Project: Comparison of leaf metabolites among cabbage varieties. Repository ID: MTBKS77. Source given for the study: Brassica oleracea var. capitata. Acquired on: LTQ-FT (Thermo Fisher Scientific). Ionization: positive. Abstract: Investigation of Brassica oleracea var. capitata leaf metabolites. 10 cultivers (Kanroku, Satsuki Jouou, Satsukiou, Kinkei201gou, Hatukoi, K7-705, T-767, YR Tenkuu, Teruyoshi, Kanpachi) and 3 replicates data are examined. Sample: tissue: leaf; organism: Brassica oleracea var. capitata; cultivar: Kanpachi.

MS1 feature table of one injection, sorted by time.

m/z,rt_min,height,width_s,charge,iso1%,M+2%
266.232,46.16,2.6e4,15,-,-,-
380.022,46.16,2.5e4,453,-,-,-
718.547,46.16,1.5e4,30,-,-,-
756.516,46.16,1.4e4,38,-,-,-
610.306,46.16,1.2e4,32,-,-,-
811.905,46.16,1.1e4,11,-,-,-
1120.655,46.16,8.3e3,30,-,-,-
818.413,46.19,1.8e4,15,-,-,-
249.206,46.19,1.6e4,45,-,-,-
1125.725,46.19,1.0e4,24,-,-,-
1101.765,46.19,9.8e3,49,-,-,-
618.517,46.19,7.2e3,20,-,-,-
379.047,46.19,7.0e3,32,-,-,-
269.814,46.26,1.4e4,17,-,-,-
327.271,46.29,2.4e4,21,-,-,-
641.270,46.29,1.3e4,95,-,-,-
1139.696,46.29,1.1e4,35,-,-,-
253.086,46.29,6.3e3,13,-,-,-
308.000,46.32,3.1e4,17,-,-,-
810.454,46.32,1.2e4,17,-,-,-
266.232,46.35,2.0e4,15,-,-,-
811.401,46.35,1.9e4,13,-,-,-
551.853,46.35,1.8e4,158,-,-,-
758.561,46.35,1.5e4,60,-,-,-
235.174,46.35,1.2e4,21,-,-,-
897.625,46.35,1.0e4,17,-,-,-
622.273,46.35,7.3e3,21,-,-,-
307.994,46.35,6.4e3,11,-,-,-
612.290,46.38,9.4e3,33,-,-,-
610.274,46.41,1.9e4,28,-,-,-
540.926,46.41,9.2e3,22,-,-,-
380.038,46.44,2.6e4,15,-,-,-
818.916,46.44,1.2e4,15,-,-,-
1102.618,46.44,1.1e4,72,-,-,-
721.443,46.44,1.0e4,24,-,-,-
810.956,46.44,7.5e3,21,-,-,-
1120.659,46.44,7.4e3,13,-,-,-
376.021,46.48,1.4e4,28,-,-,-
376.051,46.48,7.0e3,30,-,-,-
707.429,46.48,6.8e3,15,-,-,-
900.532,46.51,1.7e4,19,-,-,-
811.902,46.51,1.3e4,10,-,-,-
338.341,46.51,1.2e4,19,-,-,-
757.521,46.51,9.1e3,13,-,-,-
716.458,46.51,6.7e3,21,-,-,-
609.238,46.54,1.1e4,15,-,-,-
381.035,46.57,3.9e4,21,-,-,-
309.997,46.57,2.1e4,23,-,-,-
382.029,46.60,2.9e4,26,-,-,-
1119.767,46.60,7.1e3,19,-,-,-
609.291,46.63,4.0e4,24,-,-,-
266.232,46.63,2.3e4,23,-,-,-
269.815,46.63,1.0e4,13,-,-,-
308.000,46.66,2.6e4,13,-,-,-
539.620,46.66,1.3e4,13,-,-,-
397.383,46.70,1.3e4,26,-,-,-
703.212,46.70,1.1e4,15,-,-,-
253.086,46.70,1.1e4,20,-,-,-
1118.764,46.70,8.3e3,26,-,-,-
555.175,46.76,2.2e4,46,-,-,-
554.157,46.76,8.6e3,24,-,-,-
694.452,46.79,1.1e4,17,-,-,-
236.187,46.79,5.7e3,13,-,-,-
338.342,46.82,1.8e4,20,-,-,-
725.475,46.82,7.6e3,24,-,-,-
1101.630,46.85,1.2e4,33,-,-,-
269.807,46.85,1.1e4,22,-,-,-
726.443,46.88,1.2e4,13,-,-,-
377.046,46.88,1.1e4,15,-,-,-
726.344,46.91,2.5e4,11,-,-,-
266.232,46.91,2.3e4,7,-,-,-
1495.774,46.91,1.6e4,41,-,-,-
726.301,46.91,6.6e3,30,-,-,-
480.157,46.94,9.1e3,7,-,-,-
727.380,46.94,8.9e3,13,-,-,-
235.165,46.98,1.9e4,48,-,-,-
1084.690,46.98,1.0e4,15,-,-,-
628.170,46.98,6.4e3,24,-,-,-
327.271,47.01,2.9e4,15,-,-,-
284.295,47.01,1.3e4,26,-,-,-
1121.637,47.01,7.5e3,15,-,-,-
309.997,47.04,2.4e4,15,-,-,-
758.559,47.04,9.9e3,11,-,-,-
1140.699,47.04,9.4e3,18,-,-,-
380.038,47.07,2.3e4,7,-,-,-
397.383,47.07,8.6e3,14,-,-,-
381.035,47.10,4.1e4,29,-,-,-
640.286,47.10,1.6e4,26,-,-,-
311.994,47.10,1.2e4,43,-,-,-
783.572,47.10,9.2e3,14,-,-,-
1125.760,47.10,8.9e3,28,-,-,-
611.263,47.10,7.1e3,54,-,-,-
266.233,47.16,2.3e4,13,-,-,-
235.165,47.16,1.8e4,27,-,-,-
391.284,47.16,9.1e3,52,-,-,-
380.028,47.19,3.1e4,11,-,-,-
380.022,47.19,2.6e4,341,-,-,-
1139.729,47.19,7.9e3,13,-,-,-
381.036,47.22,3.3e4,7,-,-,-
663.453,47.22,1.4e4,44,-,-,-
721.443,47.22,1.3e4,16,-,-,-
699.459,47.22,7.3e3,11,-,-,-
377.046,47.25,1.1e4,13,-,-,-
726.344,47.28,1.8e4,11,1,56,-
628.172,47.28,7.3e3,14,-,-,-
537.149,47.31,1.9e4,148,-,-,-
249.206,47.31,1.0e4,11,-,-,-
710.474,47.31,9.8e3,18,-,-,-
740.485,47.31,9.0e3,12,-,-,-
1123.715,47.34,3.7e4,55,-,-,-
697.481,47.34,1.0e4,27,-,-,-
540.624,47.34,8.1e3,11,-,-,-
376.022,47.37,1.3e4,48,-,-,-
665.494,47.37,1.3e4,29,-,-,-
727.394,47.37,5.9e3,16,-,-,-
266.232,47.40,2.4e4,32,-,-,-
378.018,47.40,1.3e4,14,-,-,-
898.630,47.40,9.1e3,14,-,-,-
756.539,47.40,6.0e3,9,-,-,-
308.000,47.43,3.2e4,27,-,-,-
811.902,47.43,1.5e4,34,-,-,-
1125.601,47.43,1.1e4,27,-,-,-
608.267,47.43,7.9e3,34,-,-,-
327.271,47.46,2.8e4,22,-,-,-
378.018,47.46,1.4e4,12,-,-,-
223.536,47.46,1.1e4,24,-,-,-
1104.706,47.46,9.5e3,21,-,-,-
680.480,47.46,7.4e3,11,-,-,-
671.464,47.49,1.1e4,14,-,-,-
694.452,47.49,1.1e4,27,-,-,-
612.206,47.49,7.1e3,7,-,-,-
981.976,47.52,1.1e4,25,-,-,-
1102.635,47.52,8.1e3,21,-,-,-
309.997,47.55,2.7e4,23,-,-,-
540.928,47.55,6.8e3,16,-,-,-
381.026,47.55,6.6e3,49,-,-,-
541.281,47.58,2.6e4,21,-,-,-
235.185,47.58,1.3e4,32,-,-,-
377.046,47.58,1.2e4,9,-,-,-
727.381,47.58,1.1e4,16,-,-,-
1139.734,47.58,7.2e3,25,-,-,-
554.154,47.58,5.5e3,29,-,-,-
381.035,47.61,4.0e4,14,-,-,-
345.282,47.61,1.8e4,86,-,-,-
641.270,47.61,1.4e4,32,-,-,-
579.365,47.61,1.2e4,34,-,-,-
1126.609,47.61,7.2e3,32,-,-,-
327.271,47.63,3.0e4,57,-,-,-
470.356,47.67,2.2e4,44,-,-,-
1495.773,47.67,1.9e4,72,-,-,-
382.029,47.70,3.6e4,54,-,-,-
495.114,47.70,3.0e4,115,-,-,-
1125.758,47.70,8.2e3,59,-,-,-
469.353,47.72,2.9e4,42,-,-,-
376.022,47.72,1.6e4,38,-,-,-
1121.731,47.72,1.3e4,34,-,-,-
556.173,47.75,1.9e4,106,-,-,-
359.743,47.75,1.2e4,27,-,-,-
381.040,47.75,7.1e3,14,-,-,-
310.310,47.79,1.8e4,14,-,-,-
1101.615,47.79,1.6e4,67,-,-,-
810.939,47.79,1.3e4,22,-,-,-
725.495,47.79,1.2e4,33,-,-,-
721.444,47.79,5.2e3,15,-,-,-
554.186,47.82,6.4e3,14,-,-,-
897.627,47.85,1.4e4,38,-,-,-
663.410,47.85,1.2e4,16,-,-,-
698.447,47.88,2.1e4,20,-,-,-
539.621,47.88,1.5e4,13,-,-,-
715.510,47.88,1.0e4,42,-,-,-
1123.715,47.91,4.3e4,40,-,-,-
345.281,47.91,1.4e4,18,-,-,-
1122.643,47.94,1.1e4,13,-,-,-
1118.764,47.94,8.8e3,41,-,-,-
629.168,47.94,5.6e3,16,-,-,-
1118.642,47.97,1.4e4,16,-,-,-
223.535,47.97,1.2e4,24,-,-,-
382.038,47.97,7.8e3,22,-,-,-
694.452,47.97,7.0e3,9,-,-,-
714.507,48.00,2.5e4,60,-,-,-
353.268,48.00,2.5e4,7,-,-,-
266.232,48.00,2.4e4,18,-,-,-
377.047,48.00,1.4e4,31,-,-,-
710.475,48.00,8.5e3,27,-,-,-
710.448,48.03,1.8e4,13,-,-,-
760.594,48.03,1.6e4,30,-,-,-
693.421,48.06,2.1e4,11,-,-,-
519.138,48.06,9.6e3,26,-,-,-
376.051,48.06,9.3e3,50,-,-,-
554.156,48.06,6.9e3,35,-,-,-
345.282,48.09,1.5e4,65,-,-,-
717.556,48.12,7.9e3,20,-,-,-
1101.766,48.15,9.7e3,76,-,-,-
235.165,48.18,1.8e4,17,-,-,-
818.915,48.18,1.4e4,73,-,-,-
1139.695,48.18,1.2e4,20,-,-,-
1043.656,48.18,1.2e4,17,-,-,-
1101.631,48.18,1.1e4,30,-,-,-
704.210,48.18,7.8e3,13,-,-,-
716.459,48.21,8.6e3,30,-,-,-
